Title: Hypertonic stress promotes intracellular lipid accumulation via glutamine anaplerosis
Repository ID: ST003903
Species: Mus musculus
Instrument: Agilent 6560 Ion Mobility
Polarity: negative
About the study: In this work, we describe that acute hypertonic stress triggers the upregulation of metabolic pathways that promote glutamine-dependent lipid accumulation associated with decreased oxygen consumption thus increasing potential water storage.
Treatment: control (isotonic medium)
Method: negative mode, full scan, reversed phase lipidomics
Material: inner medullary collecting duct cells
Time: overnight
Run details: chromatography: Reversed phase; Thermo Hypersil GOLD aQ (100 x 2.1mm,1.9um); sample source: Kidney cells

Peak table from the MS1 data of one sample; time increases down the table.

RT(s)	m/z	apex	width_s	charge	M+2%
884	1016.7252	1.8e4	8	1	-
884	673.6498	1.7e4	11	-	-
884	1462.1505	1.3e4	9	1	-
884	421.0095	9.8e3	10	-	-
884	1007.0639	7.8e3	5	-	-
885	774.5616	1.5e4	27	-	-
885	1488.1653	1.4e4	13	1	-
885	817.7598	9.2e3	4	-	-
885	879.0549	8.7e3	12	-	-
886	875.6842	1.5e4	11	-	-
886	919.6282	1.5e4	11	1	-
886	667.0368	9.3e3	28	-	-
886	935.8234	8.4e3	53	-	-
886	933.8152	7.8e3	9	-	-
887	393.0120	8.8e3	11	-	-
888	286.9983	1.2e4	31	-	-
888	759.0439	1.1e4	60	-	-
888	819.0507	1.1e4	42	-	-
888	775.5656	8.8e3	18	-	-
889	299.0006	1.2e4	30	-	-
889	773.0456	9.7e3	78	-	-
889	850.6052	9.7e3	7	-	-
889	881.0556	9.1e3	25	-	-
889	927.0599	9.1e3	34	-	-
889	273.0067	8.9e3	6	-	-
890	330.9981	1.4e4	56	-	-
890	693.6689	1.2e4	4	-	-
890	409.0105	1.1e4	36	-	-
890	285.0013	1.1e4	12	-	-
890	631.0306	9.7e3	38	-	-
891	911.6507	2.2e4	19	1	-
891	785.0483	1.1e4	65	-	-
891	746.5634	1.0e4	5	-	-
891	337.0070	9.2e3	11	-	-
891	294.9955	9.0e3	6	-	-
891	939.0611	8.6e3	19	-	-
892	910.6489	2.1e4	35	-	-
892	325.0024	1.3e4	41	-	-
892	441.0122	1.0e4	51	-	-
892	347.0061	9.5e3	25	-	-
892	955.0580	8.2e3	7	-	-
893	1207.8030	1.2e4	5	-	-
893	808.6166	1.1e4	10	-	-
893	667.0384	1.0e4	29	-	-
893	229.1442	9.2e3	10	-	-
893	267.0059	8.9e3	7	-	-
893	977.0602	8.1e3	14	-	-
894	841.5801	1.6e4	10	-	-
894	917.0592	8.6e3	29	-	-
894	973.0637	8.4e3	10	-	-
895	847.7793	1.6e4	100	1	-
895	286.9933	1.2e4	11	-	-
895	333.0082	1.1e4	63	-	-
895	781.0477	1.1e4	45	-	-
895	919.8213	1.0e4	78	-	-
895	507.0230	1.0e4	35	-	-
895	565.5541	9.5e3	43	-	-
895	933.8219	9.3e3	7	-	-
895	921.0591	8.7e3	27	-	-
895	806.7353	8.3e3	6	-	-
895	931.0598	8.1e3	28	-	-
896	896.6478	2.1e4	7	-	-
896	807.7418	1.7e4	38	-	-
896	808.6601	1.7e4	8	1	-
896	922.6599	1.5e4	7	1	-
896	877.7836	1.3e4	68	-	-
896	863.7761	1.2e4	57	-	-
896	898.6490	1.2e4	15	-	-
896	640.5895	1.2e4	4	-	-
896	579.5357	1.2e4	51	-	-
896	365.0120	1.1e4	39	-	-
896	521.0226	1.1e4	44	-	-
896	833.0526	1.1e4	15	-	-
896	905.8125	1.1e4	78	-	-
896	621.0340	1.1e4	53	-	-
896	759.7221	1.0e4	5	-	-
896	617.0313	1.0e4	44	-	-
896	862.7899	9.9e3	45	-	-
896	879.0570	9.9e3	22	-	-
896	284.9981	9.7e3	20	-	-
896	859.7750	9.7e3	19	-	-
896	859.0542	9.4e3	22	-	-
896	963.8531	9.3e3	11	-	-
896	831.7680	9.1e3	18	-	-
896	692.6620	9.1e3	8	-	-
896	901.0564	9.1e3	43	-	-
896	925.0601	8.8e3	27	-	-
896	243.1601	8.8e3	33	-	-
896	941.0625	8.3e3	16	-	-
897	359.0033	1.3e4	45	-	-
897	474.2855	1.3e4	205	-	-
897	489.0187	1.2e4	43	-	-
897	361.0084	1.1e4	44	-	-
897	407.0099	1.1e4	47	-	-
897	801.0489	1.1e4	75	-	-
897	783.0477	1.1e4	48	-	-
897	411.0123	1.1e4	47	-	-
897	777.0457	1.0e4	51	-	-
897	883.0562	9.4e3	53	-	-
897	895.0560	9.2e3	42	-	-
897	313.2381	8.7e3	6	-	-
897	953.0602	8.7e3	25	-	-
897	891.7993	8.7e3	11	-	-
897	933.0603	8.7e3	35	-	-
897	943.0600	8.3e3	44	-	-
897	969.0614	7.8e3	16	-	-
898	345.0069	1.2e4	55	-	-
898	283.0032	1.1e4	25	-	-
898	192.9910	1.1e4	28	-	-
898	795.0472	1.1e4	53	-	-
898	1144.9276	1.1e4	50	-	-
898	793.0483	1.1e4	44	-	-
898	861.0537	1.0e4	44	-	-
898	820.7465	1.0e4	44	-	-
898	887.0555	1.0e4	22	-	-
898	285.0016	9.8e3	14	-	-
898	899.0569	9.5e3	26	-	-
898	917.8197	9.3e3	32	-	-
898	921.8137	9.1e3	23	-	-
898	907.0583	8.9e3	24	-	-
898	923.0593	8.9e3	31	-	-
898	945.0607	8.9e3	18	-	-
898	937.0611	8.7e3	10	-	-
898	251.0038	8.5e3	11	-	-
898	951.0603	8.4e3	36	-	-
898	909.0581	8.4e3	24	-	-
898	961.8492	8.4e3	7	-	-
898	985.0634	7.9e3	12	-	-
899	298.9999	1.3e4	9	-	-
899	449.0158	1.3e4	54	-	-
899	403.0125	1.3e4	51	-	-
899	481.0145	1.2e4	66	-	-
899	693.0381	1.2e4	56	-	-
899	563.0269	1.2e4	54	-	-
899	429.0152	1.1e4	46	-	-
899	274.9984	1.1e4	22	-	-
899	224.9982	1.1e4	21	-	-
899	295.0018	1.1e4	13	-	-
899	535.0227	1.1e4	61	-	-
899	393.0089	1.1e4	30	-	-
899	264.9912	1.1e4	34	-	-
899	343.0049	1.1e4	31	-	-
899	303.0041	1.1e4	25	-	-
899	315.0059	1.1e4	36	-	-
899	845.0516	1.0e4	37	-	-
899	813.0518	1.0e4	51	-	-
899	877.0553	9.9e3	23	-	-
899	875.8011	9.9e3	39	-	-
899	311.1690	9.9e3	22	-	-
899	699.0403	9.8e3	59	-	-
899	292.9997	9.7e3	18	-	-
899	180.9908	9.5e3	12	-	-
899	981.0634	9.2e3	11	-	-
899	965.0638	8.9e3	34	-	-
900	936.6683	2.1e4	10	1	-
900	239.0593	1.7e4	5	-	-
900	236.9972	1.3e4	46	-	-
900	307.0035	1.3e4	46	-	-
900	387.0136	1.2e4	29	-	-
900	377.0102	1.1e4	51	-	-
900	254.9875	1.1e4	12	-	-
900	335.0062	1.1e4	38	-	-
900	763.0458	1.0e4	57	-	-
900	263.0033	1.0e4	24	-	-
900	911.0583	9.4e3	28	-	-
900	915.0590	8.9e3	26	-	-
900	929.0595	8.8e3	29	-	-
900	947.0607	8.8e3	14	-	-
900	409.0136	8.7e3	7	-	-
900	935.0606	8.6e3	7	-	-
900	337.0274	8.5e3	12	-	-
900	894.9429	8.5e3	6	-	-
900	961.0626	8.2e3	8	-	-
901	165.0402	1.4e4	6	-	-
901	313.0782	1.4e4	4	-	-
901	242.9911	1.3e4	22	-	-
901	381.0034	1.3e4	46	-	-
901	509.0230	1.2e4	49	-	-
901	337.0001	1.2e4	12	-	-
901	313.0060	1.1e4	52	-	-
901	571.0286	1.1e4	47	-	-
901	329.0042	1.1e4	23	-	-
902	357.0054	1.3e4	18	-	-
902	204.9904	1.3e4	50	-	-
902	276.9976	1.3e4	25	-	-
902	321.0072	1.2e4	41	-	-
902	397.0119	1.1e4	52	-	-
902	539.0254	1.0e4	56	-	-
903	286.9991	1.3e4	23	-	-
903	790.7358	9.6e3	28	-	-
903	257.0028	9.1e3	35	-	-
903	271.0028	8.7e3	6	-	-
904	770.6052	2.2e4	13	1	-
904	808.6070	1.6e4	13	1	58
904	297.0015	1.0e4	36	-	-
904	796.6197	8.5e3	12	-	-
906	1566.2377	2.2e4	8	1	48
907	1618.2715	2.3e4	8	1	55
908	676.6253	2.0e4	7	-	-
908	624.5930	1.4e4	5	-	-
908	836.6236	1.4e4	19	-	-
909	691.6816	1.6e4	9	-	-
909	1660.2908	1.5e4	9	1	54
909	889.8272	1.3e4	128	1	-
910	874.6673	2.2e4	17	1	-
910	1634.2898	2.2e4	10	1	42
910	954.6374	1.2e4	22	1	-
910	896.6745	8.0e3	9	-	-
911	928.6268	2.3e4	15	1	-
912	1579.2680	1.2e4	8	1	-
912	185.0815	8.3e3	12	-	-
912	747.7070	8.1e3	14	-	-
913	728.6402	1.7e4	7	1	-
913	812.6171	1.5e4	11	1	-
914	1647.3191	2.2e4	11	1	52
914	823.6336	7.9e3	4	-	-
914	993.6491	7.8e3	10	-	-
915	771.6365	2.3e4	15	1	-
915	535.5451	1.5e4	24	-	-
916	773.7380	1.5e4	23	1	-
916	786.6062	1.3e4	6	-	-
916	817.7674	1.1e4	30	-	-
916	961.8536	7.8e3	19	-	-
917	861.7891	1.8e4	30	-	-
917	1595.2790	1.6e4	10	1	-
917	731.5787	9.2e3	7	-	-
917	1557.2332	8.2e3	4	-	-
918	1530.2161	9.4e3	6	1	-
919	850.6010	2.0e4	8	1	-
920	709.6103	2.0e4	10	1	-
920	1404.2090	1.7e4	5	1	-
921	682.5911	1.7e4	8	-	-
921	1479.2783	1.4e4	6	1	-
921	734.7095	1.2e4	21	-	-
921	1597.2887	1.1e4	11	-	-
921	1506.2967	9.4e3	4	-	-
922	718.6347	1.9e4	9	1	-
922	656.5748	1.5e4	5	-	-
922	863.7964	1.2e4	34	-	-
922	849.7820	1.2e4	69	-	-
923	810.6355	2.1e4	15	1	-
923	1164.7528	1.8e4	27	-	-
923	1406.2208	1.5e4	6	1	-
923	1380.2050	1.2e4	4	-	-
924	1545.2571	1.7e4	13	1	-
924	345.0034	9.8e3	13	-	-
924	173.0452	8.8e3	18	-	-
925	869.6694	2.0e4	8	-	-
925	1572.2760	1.9e4	14	1	-
925	239.0593	1.7e4	6	-	-
925	852.6117	1.5e4	7	1	-
925	165.0385	1.2e4	4	-	-
925	695.0342	1.2e4	78	-	-
925	245.0028	9.8e3	10	-	-
926	1189.7650	1.0e4	20	-	-
926	744.5556	9.9e3	19	-	-
927	842.5989	1.7e4	46	-	-
928	789.7645	2.1e4	10	1	-
928	830.5945	1.5e4	43	-	-
928	715.6972	1.4e4	10	-	-
929	790.5512	1.7e4	23	-	-
929	327.0045	1.0e4	10	-	-
929	593.5839	9.1e3	23	-	-
930	703.6939	1.2e4	23	-	-
930	810.5283	9.0e3	10	-	-
930	259.1186	8.6e3	18	-	-
931	218.9879	9.3e3	4	-	-
931	786.5300	7.8e3	11	-	-
932	549.5598	1.4e4	20	-	-
932	449.0147	1.2e4	21	-	-
932	894.6237	1.1e4	5	-	-
932	347.0058	1.0e4	16	-	-
932	255.0036	9.4e3	4	-	-
932	649.6159	8.2e3	31	-	-
933	345.0060	1.2e4	20	-	-
933	303.0048	1.1e4	21	-	-
933	254.9873	1.1e4	21	-	-
933	607.6009	1.1e4	23	-	-
933	621.5838	9.1e3	4	-	-
934	805.7599	2.2e4	52	-	-
934	868.6078	2.1e4	13	1	-
934	264.9918	1.2e4	21	-	-
934	796.6221	1.1e4	7	-	-
934	1029.0697	7.9e3	11	-	-
935	819.7752	2.0e4	23	1	-
935	669.6229	1.6e4	6	-	-
935	797.6203	9.2e3	20	-	-
936	214.9961	9.4e3	7	-	-
937	303.0081	1.0e4	7	-	-
937	1055.0711	7.9e3	9	-	-
938	1019.0657	8.5e3	31	-	-
939	984.7397	2.2e4	13	1	-
939	706.6380	1.8e4	9	1	-
939	385.0113	1.4e4	67	-	-
939	806.7616	1.3e4	40	-	-
939	873.0542	1.1e4	98	-	-
939	1033.0619	7.8e3	17	-	-
940	305.0058	1.3e4	29	-	-
941	244.9930	1.5e4	14	-	-
941	831.7796	1.3e4	18	-	-
941	233.0038	8.6e3	13	-	-
941	1101.0689	7.9e3	13	-	-
942	144.9918	1.9e4	461	-	-
942	731.7260	1.7e4	18	1	-
942	790.5513	1.6e4	21	-	-
942	806.6206	1.4e4	35	-	-
942	285.0010	1.3e4	64	-	-
942	631.0275	1.2e4	66	-	-
942	266.9991	1.1e4	17	-	-
942	243.1602	9.3e3	19	-	-
942	947.8538	8.9e3	45	-	-
942	798.6315	8.7e3	5	-	-
942	285.2067	8.5e3	14	-	-
943	772.6229	2.0e4	13	1	-
943	263.0029	1.2e4	31	-	-
943	297.0012	1.2e4	24	-	-
943	271.0067	1.0e4	8	-	-
943	229.0082	8.1e3	6	-	-
944	901.6684	1.2e4	12	-	-
944	503.0211	1.2e4	105	-	-
944	875.6600	9.6e3	11	-	-
944	810.5270	8.7e3	10	-	-
945	652.6248	1.7e4	5	-	-
945	833.7841	1.1e4	12	-	-
945	255.0040	1.1e4	11	-	-
945	228.9911	9.8e3	38	-	-
945	186.9993	9.7e3	26	-	-
946	381.0021	1.6e4	57	-	-
946	276.9971	1.5e4	27	-	-
946	299.0013	1.4e4	43	-	-
946	409.0109	1.2e4	69	-	-
946	952.7364	9.9e3	7	-	-
946	843.6000	8.6e3	12	-	-
946	931.8624	8.6e3	10	-	-
947	266.9879	1.2e4	9	-	-
947	283.0039	1.2e4	24	-	-
947	926.7174	1.1e4	7	-	-
947	1075.0641	9.2e3	11	-	-
947	1063.0668	8.6e3	14	-	-
948	983.7316	2.0e4	9	-	-
948	896.6743	1.9e4	31	-	-
948	264.9962	1.6e4	9	-	-
948	218.9880	1.0e4	18	-	-
948	311.0014	9.2e3	8	-	-
949	325.0016	1.4e4	48	-	-
949	251.0032	1.1e4	25	-	-
949	271.0031	1.1e4	9	-	-
949	831.5967	9.6e3	12	-	-
949	1045.0671	8.6e3	21	-	-
949	1025.0679	8.3e3	31	-	-
950	1191.7802	2.0e4	22	1	-
950	337.0074	1.5e4	23	-	-
950	242.9910	1.4e4	45	-	-
950	733.7227	1.2e4	20	-	-
950	621.5828	8.8e3	5	-	-
950	1049.0606	8.3e3	17	-	-
951	787.0462	1.4e4	56	-	-
951	467.0164	1.3e4	55	-	-
951	481.0111	1.3e4	43	-	-
951	1035.7637	1.3e4	12	1	-
951	897.6782	1.2e4	19	-	-
951	1012.7708	1.1e4	9	-	-
951	1053.0671	8.0e3	12	-	-
952	817.7972	1.8e4	32	1	-
952	1165.7636	1.5e4	23	1	-
952	276.9925	1.3e4	8	-	-
952	695.0323	1.2e4	13	-	-
952	212.9981	8.9e3	13	-	-
952	259.1185	8.8e3	31	-	-
952	1033.0637	8.6e3	10	-	-
952	1057.0679	8.5e3	25	-	-
952	1047.0652	8.2e3	31	-	-
952	1089.0604	8.0e3	6	-	-
953	814.6333	2.1e4	9	1	-
953	242.9877	1.4e4	8	-	-
953	815.7845	1.0e4	17	-	-
953	252.9905	9.5e3	15	-	-
953	1023.0656	8.9e3	22	-	-
953	243.0042	8.9e3	8	-	-
953	1021.0662	8.6e3	38	-	-
953	1077.0610	7.9e3	27	-	-
954	852.6159	1.7e4	7	-	-
954	359.0035	1.5e4	60	-	-
954	229.1442	1.2e4	33	-	-
954	1031.0654	9.1e3	46	-	-
954	1081.0706	7.9e3	10	-	-
954	1065.0690	7.8e3	12	-	-
955	276.9966	1.7e4	29	-	-
955	397.0129	1.5e4	67	-	-
955	938.6834	1.4e4	21	1	-
955	337.0279	1.1e4	6	-	-
955	270.9972	1.0e4	11	-	-
955	663.6289	8.3e3	13	-	-
956	336.9995	1.3e4	6	-	-
956	1194.9234	1.3e4	129	-	-
956	361.0089	1.3e4	51	-	-
956	347.0070	1.2e4	22	-	-
956	861.0537	1.1e4	36	-	-
956	294.9968	1.1e4	8	-	-
956	214.9961	1.0e4	17	-	-
